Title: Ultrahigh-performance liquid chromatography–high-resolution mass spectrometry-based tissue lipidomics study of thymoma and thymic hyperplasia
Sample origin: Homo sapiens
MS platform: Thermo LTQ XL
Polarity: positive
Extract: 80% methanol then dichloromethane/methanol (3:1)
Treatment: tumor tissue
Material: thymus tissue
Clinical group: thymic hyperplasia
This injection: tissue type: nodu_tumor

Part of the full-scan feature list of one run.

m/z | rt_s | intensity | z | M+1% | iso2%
761.005 | 397 | 3.4e4 | - | - | -
758.957 | 397 | 3.0e4 | 3 | 81 | -
966.219 | 397 | 2.8e4 | - | - | -
759.809 | 397 | 2.6e4 | - | - | -
759.789 | 397 | 2.4e4 | - | - | -
835.630 | 397 | 2.2e4 | - | - | -
752.543 | 397 | 1.9e4 | - | - | -
757.666 | 397 | 1.7e4 | - | - | -
189.645 | 398 | 1.1e5 | 2 | 16 | -
189.896 | 398 | 4.8e4 | - | - | -
429.434 | 398 | 3.9e4 | - | - | -
758.848 | 398 | 3.6e4 | 1 | 49 | 53
758.966 | 398 | 3.2e4 | 3 | 95 | -
799.826 | 398 | 3.2e4 | - | - | -
758.226 | 398 | 3.2e4 | 1 | 62 | -
769.558 | 398 | 3.0e4 | - | - | -
758.181 | 398 | 2.9e4 | - | - | -
777.539 | 398 | 2.5e4 | - | - | -
758.142 | 398 | 2.3e4 | - | - | -
618.383 | 398 | 2.3e4 | - | - | -
759.931 | 398 | 2.3e4 | - | - | -
764.676 | 398 | 2.3e4 | - | - | -
759.970 | 398 | 2.2e4 | - | - | -
760.867 | 398 | 2.1e4 | - | - | -
874.536 | 398 | 2.1e4 | - | - | -
758.113 | 398 | 2.1e4 | - | - | -
241.559 | 398 | 1.9e4 | - | - | -
817.556 | 398 | 1.5e4 | - | - | -
283.645 | 398 | 1.5e4 | - | - | -
759.511 | 399 | 9.2e4 | - | - | -
758.306 | 399 | 4.3e4 | 2 | 135 | -
758.198 | 399 | 3.8e4 | 1 | 58 | -
758.905 | 399 | 3.3e4 | 2 | 116 | -
757.572 | 399 | 3.3e4 | 2 | 67 | -
758.210 | 399 | 2.6e4 | - | - | -
797.528 | 399 | 2.1e4 | - | - | -
758.054 | 399 | 1.7e4 | - | - | -
758.478 | 400 | 1.1e5 | - | - | -
758.393 | 400 | 7.6e4 | 3 | 91 | -
758.757 | 400 | 7.0e4 | 1 | 26 | 35
